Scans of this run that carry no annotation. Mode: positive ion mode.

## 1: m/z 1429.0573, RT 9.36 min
280.261 41
480.309 49
575.504 999
576.506 554
577.509 46
712.483 88
716.521 193
717.528 90
738.502 98
739.511 48

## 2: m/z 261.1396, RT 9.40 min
113.069 266
131.082 247
161.960 247
175.063 999
176.069 257
215.124 257
225.752 228
242.152 224
259.076 238
259.111 224

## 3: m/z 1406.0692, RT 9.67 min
549.485 999
550.495 262
551.486 139
553.599 124
575.503 879
576.511 365
690.500 218
716.522 271
718.530 143
760.485 164

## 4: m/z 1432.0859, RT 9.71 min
575.501 999
576.508 336
577.502 148
603.535 49
712.498 78
716.512 134
717.527 103
734.476 57
739.507 78
914.446 53

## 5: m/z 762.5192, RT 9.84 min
167.984 113
184.074 443
185.989 164
413.205 119
414.206 99
427.279 85
478.223 119
479.231 147
760.483 999
760.581 142

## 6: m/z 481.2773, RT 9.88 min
265.170 546
313.218 560
323.216 679
339.212 573
403.067 546
412.707 679
414.264 999
446.777 653
478.374 666
479.334 839

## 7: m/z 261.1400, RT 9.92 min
91.112 443
161.899 368
175.062 999
187.046 406
226.146 391
227.138 375
259.082 766
259.129 653
259.151 796
259.215 383

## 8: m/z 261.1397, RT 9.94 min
45.967 351
77.112 345
119.916 358
147.064 434
175.061 551
187.063 324
199.953 414
221.130 372
259.077 606
259.115 999

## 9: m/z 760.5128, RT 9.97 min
184.074 999
327.230 549
413.207 532
435.194 515
441.234 345
478.232 558
506.263 419
717.442 462
758.019 450
758.586 367

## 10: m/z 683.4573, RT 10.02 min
123.114 542
164.002 746
228.956 999
256.961 542
403.911 614
486.981 662
546.810 566
578.215 566
613.953 542
681.424 855

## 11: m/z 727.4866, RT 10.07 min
109.105 430
158.981 404
161.045 331
184.075 999
239.245 337
322.310 324
544.435 331
591.531 450
669.435 357
686.445 490

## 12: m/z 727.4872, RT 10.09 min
128.956 274
184.072 766
185.078 259
226.950 393
243.119 259
299.130 269
420.275 254
591.531 999
658.352 316
725.440 295

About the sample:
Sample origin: Pseudomonas
Instrument: maXis
Preparation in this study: Bacterial cultures extracted with ethyl acetate or methanol; LC-MS on a maXis qTOF.
Extract: ethyl acetate
Study: Pseudomonas Isolates HumanLung CF
